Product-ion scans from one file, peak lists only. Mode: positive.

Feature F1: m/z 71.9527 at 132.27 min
| m/z | rel. int. |
|---|---|
| 42.0344 | 20 |
| 44.0500 | 21 |
| 51.0212 | 2 |
| 55.9345 | 2 |
| 55.9569 | 16 |
| 56.0504 | 1 |
| 57.0576 | 8 |
| 71.9516 | 100 |

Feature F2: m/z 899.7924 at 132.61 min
| m/z | rel. int. |
|---|---|
| 67.0544 | 3 |
| 81.0706 | 3 |
| 261.2217 | 3 |
| 263.2365 | 6 |
| 264.2398 | 3 |
| 599.5028 | 28 |
| 600.5056 | 61 |
| 601.5178 | 49 |
| 602.5218 | 100 |
| 603.5249 | 12 |
| 864.7490 | 2 |
| 882.7607 | 29 |
| 883.7645 | 4 |
| 899.7875 | 63 |

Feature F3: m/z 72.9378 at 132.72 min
| m/z | rel. int. |
|---|---|
| 43.0183 | 15 |
| 43.0369 | 3 |
| 45.0342 | 20 |
| 55.9349 | 99 |
| 56.0494 | 2 |
| 72.9371 | 100 |

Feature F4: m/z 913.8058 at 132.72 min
| m/z | rel. int. |
|---|---|
| 40.9605 | 4 |
| 60.0807 | 3 |
| 264.2689 | 4 |
| 339.2813 | 2 |
| 351.1740 | 2 |
| 355.1410 | 3 |
| 412.9403 | 2 |
| 741.6895 | 2 |
| 742.3088 | 2 |
| 794.9418 | 2 |
| 808.6494 | 2 |
| 821.9725 | 2 |
| 895.8677 | 4 |
| 913.8002 | 100 |

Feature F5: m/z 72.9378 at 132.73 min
| m/z | rel. int. |
|---|---|
| 41.0396 | 21 |
| 44.0119 | 2 |
| 45.0344 | 22 |
| 55.0537 | 3 |
| 55.9343 | 88 |
| 72.9372 | 100 |

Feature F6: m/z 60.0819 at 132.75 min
| m/z | rel. int. |
|---|---|
| 43.0181 | 4 |
| 44.0499 | 100 |
| 45.0575 | 45 |
| 60.0816 | 18 |

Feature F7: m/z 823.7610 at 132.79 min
| m/z | rel. int. |
|---|---|
| 521.4496 | 10 |
| 522.4615 | 14 |
| 523.4714 | 36 |
| 524.4749 | 66 |
| 525.4761 | 7 |
| 549.4874 | 41 |
| 550.4894 | 100 |
| 551.5013 | 22 |
| 552.5067 | 36 |
| 577.5154 | 14 |
| 578.5212 | 42 |
| 606.5512 | 16 |
| 806.7170 | 5 |
| 823.7563 | 40 |

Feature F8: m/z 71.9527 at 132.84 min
| m/z | rel. int. |
|---|---|
| 40.0429 | 1 |
| 42.0348 | 10 |
| 44.0498 | 17 |
| 55.9342 | 14 |
| 55.9577 | 6 |
| 57.0564 | 3 |
| 71.9522 | 100 |

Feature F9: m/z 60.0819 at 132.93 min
| m/z | rel. int. |
|---|---|
| 43.0187 | 3 |
| 44.0500 | 100 |
| 45.0580 | 20 |
| 60.0804 | 7 |

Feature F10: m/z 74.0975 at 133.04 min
| m/z | rel. int. |
|---|---|
| 44.0499 | 19 |
| 45.0583 | 3 |
| 46.0656 | 100 |
| 74.0968 | 16 |

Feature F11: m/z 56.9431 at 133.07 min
| m/z | rel. int. |
|---|---|
| 41.0389 | 2 |
| 42.0343 | 1 |
| 56.9422 | 100 |

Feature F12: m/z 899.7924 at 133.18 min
| m/z | rel. int. |
|---|---|
| 46.0657 | 4 |
| 95.0855 | 4 |
| 245.2254 | 4 |
| 263.2367 | 6 |
| 264.2398 | 4 |
| 599.5015 | 32 |
| 600.5058 | 69 |
| 601.5169 | 60 |
| 602.5213 | 100 |
| 603.5261 | 10 |
| 604.5396 | 4 |
| 882.7601 | 37 |
| 883.7645 | 6 |
| 899.7874 | 76 |

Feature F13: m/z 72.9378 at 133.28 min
| m/z | rel. int. |
|---|---|
| 41.0388 | 4 |
| 43.0175 | 7 |
| 45.0162 | 2 |
| 45.0339 | 17 |
| 55.9348 | 94 |
| 72.9371 | 100 |

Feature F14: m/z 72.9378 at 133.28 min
| m/z | rel. int. |
|---|---|
| 42.0343 | 7 |
| 43.0552 | 2 |
| 44.0131 | 8 |
| 44.0504 | 12 |
| 44.9957 | 2 |
| 45.0338 | 40 |
| 46.0663 | 2 |
| 55.9345 | 83 |
| 57.0571 | 2 |
| 58.0422 | 4 |
| 72.9372 | 100 |

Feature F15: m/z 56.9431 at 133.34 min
| m/z | rel. int. |
|---|---|
| 41.0384 | 4 |
| 56.9420 | 100 |

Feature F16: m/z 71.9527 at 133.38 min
| m/z | rel. int. |
|---|---|
| 42.0341 | 9 |
| 43.0530 | 1 |
| 43.9524 | 3 |
| 44.0500 | 20 |
| 55.9344 | 5 |
| 55.9560 | 3 |
| 57.0571 | 3 |
| 71.9519 | 100 |

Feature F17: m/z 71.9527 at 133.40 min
| m/z | rel. int. |
|---|---|
| 41.0371 | 1 |
| 42.0349 | 5 |
| 43.0164 | 1 |
| 44.0498 | 3 |
| 55.9341 | 4 |
| 55.9564 | 11 |
| 56.0769 | 1 |
| 70.0652 | 3 |
| 71.9519 | 100 |

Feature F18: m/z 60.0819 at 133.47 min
| m/z | rel. int. |
|---|---|
| 43.0179 | 9 |
| 44.0498 | 100 |
| 45.0579 | 44 |
| 60.0815 | 21 |

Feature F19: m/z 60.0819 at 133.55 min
| m/z | rel. int. |
|---|---|
| 40.0266 | 2 |
| 43.0188 | 12 |
| 44.0501 | 100 |
| 45.0578 | 30 |
| 60.0810 | 18 |

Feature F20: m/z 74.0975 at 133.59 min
| m/z | rel. int. |
|---|---|
| 44.0497 | 35 |
| 45.0573 | 4 |
| 46.0655 | 100 |
| 74.0963 | 20 |

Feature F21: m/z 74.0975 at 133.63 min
| m/z | rel. int. |
|---|---|
| 44.0498 | 41 |
| 45.0583 | 3 |
| 46.0658 | 100 |
| 74.0966 | 22 |

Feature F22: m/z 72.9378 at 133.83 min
| m/z | rel. int. |
|---|---|
| 41.0398 | 4 |
| 42.0110 | 3 |
| 42.0335 | 3 |
| 43.0184 | 7 |
| 45.0338 | 20 |
| 45.0521 | 6 |
| 55.9343 | 84 |
| 72.9370 | 100 |

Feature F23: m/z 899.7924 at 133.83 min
| m/z | rel. int. |
|---|---|
| 95.0849 | 4 |
| 261.2202 | 7 |
| 262.2247 | 5 |
| 599.5029 | 50 |
| 600.5057 | 100 |
| 601.5151 | 36 |
| 602.5222 | 52 |
| 603.5301 | 28 |
| 604.5379 | 35 |
| 605.5395 | 5 |
| 864.7501 | 4 |
| 882.7618 | 38 |
| 883.7656 | 5 |
| 899.7861 | 79 |

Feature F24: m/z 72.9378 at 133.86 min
| m/z | rel. int. |
|---|---|
| 41.0392 | 8 |
| 43.0175 | 7 |
| 44.0137 | 2 |
| 45.0340 | 14 |
| 46.0658 | 2 |
| 55.9345 | 100 |
| 56.9634 | 3 |
| 72.9370 | 56 |

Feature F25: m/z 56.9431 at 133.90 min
| m/z | rel. int. |
|---|---|
| 41.0391 | 22 |
| 56.9421 | 100 |

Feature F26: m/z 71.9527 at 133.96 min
| m/z | rel. int. |
|---|---|
| 40.1464 | 1 |
| 40.2053 | 2 |
| 41.0380 | 5 |
| 42.0333 | 4 |
| 43.0537 | 5 |
| 44.0494 | 25 |
| 55.9334 | 2 |
| 55.9581 | 4 |
| 56.0496 | 11 |
| 57.0569 | 1 |
| 70.0656 | 9 |
| 71.9517 | 100 |

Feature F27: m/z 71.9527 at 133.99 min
| m/z | rel. int. |
|---|---|
| 40.5530 | 1 |
| 41.0393 | 2 |
| 43.0287 | 9 |
| 44.0495 | 23 |
| 55.9358 | 9 |
| 55.9572 | 8 |
| 56.0493 | 10 |
| 56.0764 | 1 |
| 57.0571 | 6 |
| 70.0646 | 2 |
| 71.9520 | 100 |

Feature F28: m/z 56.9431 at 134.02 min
| m/z | rel. int. |
|---|---|
| 55.9344 | 100 |
| 56.0500 | 13 |
| 56.9422 | 30 |
| 56.9645 | 16 |

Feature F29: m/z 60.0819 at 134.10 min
| m/z | rel. int. |
|---|---|
| 42.0341 | 3 |
| 43.0180 | 6 |
| 44.0499 | 100 |
| 45.0578 | 23 |
| 60.0812 | 18 |

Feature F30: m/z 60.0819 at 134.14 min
| m/z | rel. int. |
|---|---|
| 42.0347 | 3 |
| 43.0193 | 11 |
| 43.0400 | 2 |
| 44.0500 | 100 |
| 45.0578 | 23 |
| 60.0812 | 11 |

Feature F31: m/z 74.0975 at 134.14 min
| m/z | rel. int. |
|---|---|
| 44.0498 | 27 |
| 45.0577 | 5 |
| 46.0656 | 100 |
| 74.0963 | 20 |

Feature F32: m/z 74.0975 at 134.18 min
| m/z | rel. int. |
|---|---|
| 44.0499 | 24 |
| 45.0575 | 3 |
| 46.0657 | 100 |
| 74.0965 | 17 |

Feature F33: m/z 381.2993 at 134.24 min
| m/z | rel. int. |
|---|---|
| 57.0703 | 16 |
| 58.9591 | 10 |
| 95.0827 | 9 |
| 156.9766 | 11 |
| 218.9794 | 8 |
| 276.2995 | 13 |
| 287.9103 | 8 |
| 289.8936 | 19 |
| 291.1338 | 8 |
| 313.7679 | 7 |
| 318.8111 | 10 |
| 329.8463 | 6 |
| 340.2031 | 14 |
| 381.2963 | 100 |

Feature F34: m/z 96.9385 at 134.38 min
| m/z | rel. int. |
|---|---|
| 54.0472 | 5 |
| 55.9455 | 100 |
| 57.0570 | 19 |
| 68.9815 | 18 |
| 70.0280 | 19 |
| 92.9833 | 16 |

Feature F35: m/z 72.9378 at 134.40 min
| m/z | rel. int. |
|---|---|
| 43.0179 | 9 |
| 44.9964 | 3 |
| 45.0339 | 24 |
| 55.0538 | 3 |
| 55.9343 | 67 |
| 56.0486 | 4 |
| 72.9368 | 100 |

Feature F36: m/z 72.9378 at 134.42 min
| m/z | rel. int. |
|---|---|
| 41.0388 | 3 |
| 42.0345 | 2 |
| 43.0178 | 10 |
| 43.0291 | 5 |
| 44.0141 | 2 |
| 45.0336 | 6 |
| 55.9344 | 100 |
| 58.0659 | 6 |
| 72.9367 | 97 |

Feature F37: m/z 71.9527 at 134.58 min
| m/z | rel. int. |
|---|---|
| 42.0334 | 11 |
| 44.0498 | 13 |
| 53.0382 | 4 |
| 53.9394 | 4 |
| 55.0523 | 1 |
| 55.9342 | 8 |
| 55.9572 | 3 |
| 56.0485 | 4 |
| 57.0569 | 3 |
| 70.0658 | 3 |
| 71.9522 | 100 |

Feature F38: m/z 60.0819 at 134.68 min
| m/z | rel. int. |
|---|---|
| 43.0181 | 9 |
| 43.0279 | 4 |
| 44.0500 | 100 |
| 45.0578 | 34 |
| 60.0812 | 7 |

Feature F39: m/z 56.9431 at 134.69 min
| m/z | rel. int. |
|---|---|
| 41.0263 | 9 |
| 43.0185 | 5 |
| 56.9424 | 100 |

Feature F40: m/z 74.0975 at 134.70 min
| m/z | rel. int. |
|---|---|
| 44.0500 | 33 |
| 46.0655 | 100 |
| 74.0968 | 15 |

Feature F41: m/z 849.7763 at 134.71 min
| m/z | rel. int. |
|---|---|
| 265.2513 | 4 |
| 549.4865 | 52 |
| 550.4897 | 100 |
| 551.4951 | 11 |
| 575.5029 | 18 |
| 576.5054 | 48 |
| 577.5164 | 18 |
| 578.5213 | 37 |
| 579.5251 | 4 |
| 603.5317 | 10 |
| 604.5372 | 32 |
| 605.5435 | 2 |
| 832.7447 | 3 |
| 849.7676 | 36 |

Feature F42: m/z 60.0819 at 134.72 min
| m/z | rel. int. |
|---|---|
| 43.0181 | 6 |
| 43.0295 | 4 |
| 44.0499 | 100 |
| 45.0575 | 32 |
| 60.0813 | 27 |

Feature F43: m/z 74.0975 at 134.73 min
| m/z | rel. int. |
|---|---|
| 44.0498 | 30 |
| 45.0575 | 2 |
| 46.0655 | 100 |
| 74.0965 | 19 |

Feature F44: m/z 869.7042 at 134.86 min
| m/z | rel. int. |
|---|---|
| 109.0984 | 1 |
| 139.1064 | 1 |
| 261.2201 | 1 |
| 311.2051 | 1 |
| 443.2072 | 1 |
| 641.5032 | 1 |
| 671.5642 | 1 |
| 724.0361 | 1 |
| 749.3433 | 1 |
| 853.5972 | 1 |
| 854.9896 | 2 |
| 861.7866 | 1 |
| 863.9578 | 1 |
| 869.7000 | 100 |

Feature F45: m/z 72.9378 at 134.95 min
| m/z | rel. int. |
|---|---|
| 42.0350 | 9 |
| 43.0178 | 12 |
| 43.0534 | 2 |
| 44.0132 | 8 |
| 44.0510 | 10 |
| 45.0339 | 32 |
| 55.0551 | 2 |
| 55.9344 | 69 |
| 56.0474 | 2 |
| 57.0559 | 4 |
| 72.9372 | 100 |

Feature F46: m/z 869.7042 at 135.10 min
| m/z | rel. int. |
|---|---|
| 95.0827 | 1 |
| 204.1199 | 1 |
| 207.1213 | 1 |
| 304.9117 | 1 |
| 603.8720 | 1 |
| 613.4852 | 1 |
| 797.0406 | 1 |
| 837.8904 | 1 |
| 869.7008 | 100 |

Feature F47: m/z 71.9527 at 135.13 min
| m/z | rel. int. |
|---|---|
| 42.3369 | 2 |
| 44.0494 | 16 |
| 55.9336 | 3 |
| 55.9576 | 9 |
| 56.0502 | 16 |
| 71.9521 | 100 |

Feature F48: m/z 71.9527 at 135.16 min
| m/z | rel. int. |
|---|---|
| 42.0330 | 14 |
| 44.0503 | 16 |
| 53.9637 | 1 |
| 55.0549 | 3 |
| 55.9347 | 15 |
| 55.9574 | 9 |
| 56.0242 | 1 |
| 71.9520 | 100 |

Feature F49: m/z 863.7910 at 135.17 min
| m/z | rel. int. |
|---|---|
| 97.1000 | 3 |
| 211.2048 | 2 |
| 220.1808 | 6 |
| 477.4027 | 3 |
| 549.4810 | 6 |
| 550.4948 | 2 |
| 551.4771 | 5 |
| 551.7753 | 4 |
| 575.5092 | 4 |
| 589.4835 | 2 |
| 590.4787 | 2 |
| 728.6430 | 2 |
| 845.7590 | 3 |
| 863.7859 | 100 |

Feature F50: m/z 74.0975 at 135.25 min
| m/z | rel. int. |
|---|---|
| 44.0500 | 22 |
| 45.0575 | 7 |
| 46.0657 | 100 |
| 74.0964 | 23 |

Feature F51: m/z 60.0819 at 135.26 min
| m/z | rel. int. |
|---|---|
| 42.0345 | 4 |
| 43.0183 | 4 |
| 43.0287 | 2 |
| 44.0499 | 100 |
| 45.0575 | 37 |
| 60.0810 | 9 |

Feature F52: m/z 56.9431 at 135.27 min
| m/z | rel. int. |
|---|---|
| 55.9347 | 100 |
| 56.0486 | 3 |
| 56.9424 | 32 |
| 56.9646 | 13 |
| 57.0525 | 3 |
| 57.0695 | 1 |

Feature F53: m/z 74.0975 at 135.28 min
| m/z | rel. int. |
|---|---|
| 44.0499 | 39 |
| 45.0575 | 3 |
| 46.0657 | 100 |
| 74.0964 | 24 |

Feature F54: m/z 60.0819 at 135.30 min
| m/z | rel. int. |
|---|---|
| 42.0346 | 2 |
| 43.0178 | 13 |
| 43.0284 | 4 |
| 44.0498 | 100 |
| 45.0575 | 28 |
| 60.0808 | 16 |

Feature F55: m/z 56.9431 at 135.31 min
| m/z | rel. int. |
|---|---|
| 41.0390 | 24 |
| 56.9419 | 100 |

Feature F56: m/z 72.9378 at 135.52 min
| m/z | rel. int. |
|---|---|
| 41.0393 | 3 |
| 43.0172 | 2 |
| 45.0343 | 17 |
| 46.0657 | 4 |
| 55.9344 | 100 |
| 72.9371 | 67 |

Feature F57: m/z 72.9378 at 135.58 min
| m/z | rel. int. |
|---|---|
| 41.0142 | 5 |
| 43.0179 | 4 |
| 44.0496 | 7 |
| 45.0334 | 12 |
| 46.0632 | 2 |
| 55.9344 | 100 |
| 72.9371 | 84 |

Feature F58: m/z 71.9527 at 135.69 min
| m/z | rel. int. |
|---|---|
| 40.0298 | 3 |
| 42.0339 | 1 |
| 43.0420 | 8 |
| 43.9522 | 5 |
| 43.9658 | 1 |
| 44.0494 | 10 |
| 55.9571 | 23 |
| 55.9838 | 1 |
| 56.0478 | 2 |
| 57.0571 | 7 |
| 70.0657 | 6 |
| 71.9518 | 100 |

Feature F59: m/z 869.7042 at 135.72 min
| m/z | rel. int. |
|---|---|
| 95.0860 | 2 |
| 137.1304 | 1 |
| 255.8957 | 1 |
| 262.2411 | 1 |
| 308.7928 | 1 |
| 437.1806 | 1 |
| 613.4805 | 1 |
| 718.6972 | 1 |
| 748.9333 | 1 |
| 829.0164 | 1 |
| 851.7375 | 1 |
| 869.7009 | 100 |

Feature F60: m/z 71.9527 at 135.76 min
| m/z | rel. int. |
|---|---|
| 42.0332 | 7 |
| 44.0500 | 7 |
| 55.9347 | 17 |
| 55.9573 | 13 |
| 57.0577 | 6 |
| 70.0653 | 8 |
| 70.0945 | 1 |
| 71.9519 | 100 |

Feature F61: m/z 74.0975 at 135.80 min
| m/z | rel. int. |
|---|---|
| 44.0500 | 29 |
| 45.0577 | 9 |
| 46.0657 | 100 |
| 74.0966 | 21 |

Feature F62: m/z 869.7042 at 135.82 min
| m/z | rel. int. |
|---|---|
| 166.9588 | 1 |
| 391.1034 | 1 |
| 550.0045 | 1 |
| 553.4417 | 1 |
| 587.0879 | 1 |
| 589.5257 | 1 |
| 664.5988 | 1 |
| 742.9976 | 1 |
| 773.8310 | 1 |
| 869.6981 | 100 |

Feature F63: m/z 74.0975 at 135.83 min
| m/z | rel. int. |
|---|---|
| 44.0499 | 27 |
| 45.0575 | 6 |
| 46.0656 | 100 |
| 74.0967 | 16 |

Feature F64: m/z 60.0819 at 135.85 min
| m/z | rel. int. |
|---|---|
| 41.0393 | 3 |
| 43.0193 | 10 |
| 43.0284 | 6 |
| 43.0561 | 4 |
| 44.0499 | 100 |
| 45.0576 | 34 |
| 60.0811 | 28 |

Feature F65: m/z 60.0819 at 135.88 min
| m/z | rel. int. |
|---|---|
| 43.0194 | 8 |
| 44.0501 | 100 |
| 44.0754 | 3 |
| 45.0583 | 22 |
| 60.0808 | 25 |

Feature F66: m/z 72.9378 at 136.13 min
| m/z | rel. int. |
|---|---|
| 43.0178 | 8 |
| 43.0365 | 3 |
| 45.0339 | 13 |
| 55.9343 | 95 |
| 72.9370 | 100 |

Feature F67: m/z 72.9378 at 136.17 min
| m/z | rel. int. |
|---|---|
| 41.0400 | 4 |
| 43.0173 | 8 |
| 44.0491 | 5 |
| 45.0339 | 27 |
| 55.9345 | 100 |
| 72.9373 | 90 |

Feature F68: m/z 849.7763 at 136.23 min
| m/z | rel. int. |
|---|---|
| 81.0696 | 7 |
| 549.4875 | 46 |
| 550.4902 | 100 |
| 551.4973 | 14 |
| 552.5023 | 7 |
| 575.5026 | 50 |
| 576.5053 | 96 |
| 577.5165 | 42 |
| 578.5208 | 75 |
| 579.5262 | 5 |
| 603.5256 | 7 |
| 604.5363 | 13 |
| 832.7389 | 3 |
| 849.7721 | 45 |

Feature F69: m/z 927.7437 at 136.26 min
| m/z | rel. int. |
|---|---|
| 46.0654 | 18 |
| 47.0690 | 1 |
| 599.4965 | 1 |
| 645.4822 | 1 |
| 649.5099 | 1 |
| 651.1227 | 1 |
| 671.4986 | 1 |
| 725.0515 | 1 |
| 739.8826 | 1 |
| 927.7376 | 100 |

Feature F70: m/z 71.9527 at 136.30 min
| m/z | rel. int. |
|---|---|
| 40.0388 | 3 |
| 40.0981 | 3 |
| 40.1835 | 4 |
| 40.3118 | 1 |
| 41.0382 | 4 |
| 42.0342 | 4 |
| 42.1165 | 4 |
| 44.0495 | 13 |
| 55.0549 | 1 |
| 55.9331 | 3 |
| 55.9567 | 8 |
| 57.0580 | 33 |
| 70.0657 | 3 |
| 71.9518 | 100 |

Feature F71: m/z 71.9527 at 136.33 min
| m/z | rel. int. |
|---|---|
| 40.0297 | 1 |
| 40.3140 | 1 |
| 40.9699 | 4 |
| 42.0338 | 21 |
| 44.0497 | 26 |
| 55.9573 | 12 |
| 56.0481 | 6 |
| 58.0638 | 1 |
| 71.9515 | 100 |

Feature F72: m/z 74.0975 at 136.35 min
| m/z | rel. int. |
|---|---|
| 44.0500 | 26 |
| 45.0577 | 5 |
| 46.0656 | 100 |
| 74.0967 | 22 |

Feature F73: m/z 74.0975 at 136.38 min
| m/z | rel. int. |
|---|---|
| 44.0499 | 25 |
| 45.0579 | 5 |
| 46.0656 | 100 |
| 74.0967 | 20 |

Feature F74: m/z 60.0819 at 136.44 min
| m/z | rel. int. |
|---|---|
| 43.0181 | 5 |
| 44.0500 | 100 |
| 45.0580 | 45 |
| 60.0811 | 20 |

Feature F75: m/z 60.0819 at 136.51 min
| m/z | rel. int. |
|---|---|
| 42.0349 | 3 |
| 43.0175 | 2 |
| 43.0282 | 2 |
| 44.0500 | 100 |
| 45.0579 | 26 |
| 60.0808 | 17 |

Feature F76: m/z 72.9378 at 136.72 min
| m/z | rel. int. |
|---|---|
| 41.0381 | 11 |
| 45.0337 | 17 |
| 55.9344 | 88 |
| 72.9374 | 100 |

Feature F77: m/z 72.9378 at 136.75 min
| m/z | rel. int. |
|---|---|
| 41.0394 | 3 |
| 43.0176 | 6 |
| 44.0493 | 3 |
| 45.0340 | 17 |
| 55.9350 | 79 |
| 56.9340 | 2 |
| 72.9369 | 100 |

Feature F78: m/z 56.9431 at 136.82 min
| m/z | rel. int. |
|---|---|
| 42.0094 | 1 |
| 56.9426 | 100 |

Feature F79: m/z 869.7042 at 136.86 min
| m/z | rel. int. |
|---|---|
| 545.8277 | 1 |
| 599.4921 | 1 |
| 614.4801 | 1 |
| 720.9164 | 1 |
| 869.7025 | 100 |

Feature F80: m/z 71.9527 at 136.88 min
| m/z | rel. int. |
|---|---|
| 40.3170 | 1 |
| 42.0350 | 2 |
| 42.0459 | 4 |
| 43.9528 | 2 |
| 44.0494 | 7 |
| 55.9345 | 7 |
| 55.9571 | 6 |
| 56.0491 | 15 |
| 56.2300 | 1 |
| 57.0575 | 10 |
| 71.9523 | 100 |

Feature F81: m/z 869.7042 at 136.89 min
| m/z | rel. int. |
|---|---|
| 184.0704 | 2 |
| 319.2216 | 1 |
| 519.0997 | 1 |
| 602.8795 | 1 |
| 615.4819 | 1 |
| 627.6974 | 1 |
| 662.1034 | 1 |
| 805.6708 | 1 |
| 869.7012 | 100 |

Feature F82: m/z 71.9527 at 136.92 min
| m/z | rel. int. |
|---|---|
| 40.4782 | 2 |
| 42.0341 | 9 |
| 44.0498 | 43 |
| 55.9342 | 5 |
| 55.9570 | 22 |
| 56.0482 | 6 |
| 57.0571 | 12 |
| 70.0662 | 3 |
| 71.9518 | 100 |

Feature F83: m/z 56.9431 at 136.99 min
| m/z | rel. int. |
|---|---|
| 55.9347 | 100 |
| 56.0492 | 4 |
| 56.9424 | 35 |
| 56.9652 | 23 |
| 57.0532 | 1 |

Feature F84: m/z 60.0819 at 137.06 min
| m/z | rel. int. |
|---|---|
| 43.0182 | 6 |
| 44.0499 | 100 |
| 45.0580 | 21 |
| 60.0817 | 8 |

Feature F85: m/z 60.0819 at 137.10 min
| m/z | rel. int. |
|---|---|
| 43.0177 | 3 |
| 44.0501 | 100 |
| 45.0576 | 40 |
| 60.0814 | 16 |

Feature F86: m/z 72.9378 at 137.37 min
| m/z | rel. int. |
|---|---|
| 44.9981 | 2 |
| 45.0337 | 11 |
| 46.0651 | 2 |
| 55.9346 | 100 |
| 72.9375 | 93 |

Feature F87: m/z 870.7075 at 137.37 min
| m/z | rel. int. |
|---|---|
| 225.0156 | 1 |
| 313.2699 | 1 |
| 319.2271 | 2 |
| 362.8121 | 1 |
| 573.1033 | 1 |
| 599.5075 | 1 |
| 623.0698 | 1 |
| 830.0186 | 1 |
| 870.7043 | 100 |

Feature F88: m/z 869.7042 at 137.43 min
| m/z | rel. int. |
|---|---|
| 260.8499 | 1 |
| 301.0778 | 1 |
| 319.2220 | 1 |
| 388.2434 | 1 |
| 499.1464 | 1 |
| 600.5013 | 1 |
| 613.4540 | 1 |
| 692.9293 | 1 |
| 722.2464 | 1 |
| 734.7554 | 1 |
| 849.1161 | 1 |
| 869.7011 | 100 |

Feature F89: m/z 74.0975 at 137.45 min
| m/z | rel. int. |
|---|---|
| 44.0500 | 34 |
| 45.0575 | 4 |
| 46.0655 | 100 |
| 74.0962 | 19 |

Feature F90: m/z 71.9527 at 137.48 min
| m/z | rel. int. |
|---|---|
| 42.0332 | 2 |
| 44.0502 | 21 |
| 55.0548 | 4 |
| 55.9338 | 3 |
| 55.9570 | 2 |
| 56.0505 | 8 |
| 57.0574 | 11 |
| 71.9523 | 100 |

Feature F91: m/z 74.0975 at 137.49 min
| m/z | rel. int. |
|---|---|
| 44.0499 | 26 |
| 45.0576 | 3 |
| 46.0656 | 100 |
| 74.0964 | 20 |

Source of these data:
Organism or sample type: Homo sapiens
Acquired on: 6545 Q-TOF LC/MS
Study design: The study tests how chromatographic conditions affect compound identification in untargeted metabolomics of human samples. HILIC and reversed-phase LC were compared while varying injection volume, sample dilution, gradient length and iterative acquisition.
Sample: dose: 25 uL injection
Dataset: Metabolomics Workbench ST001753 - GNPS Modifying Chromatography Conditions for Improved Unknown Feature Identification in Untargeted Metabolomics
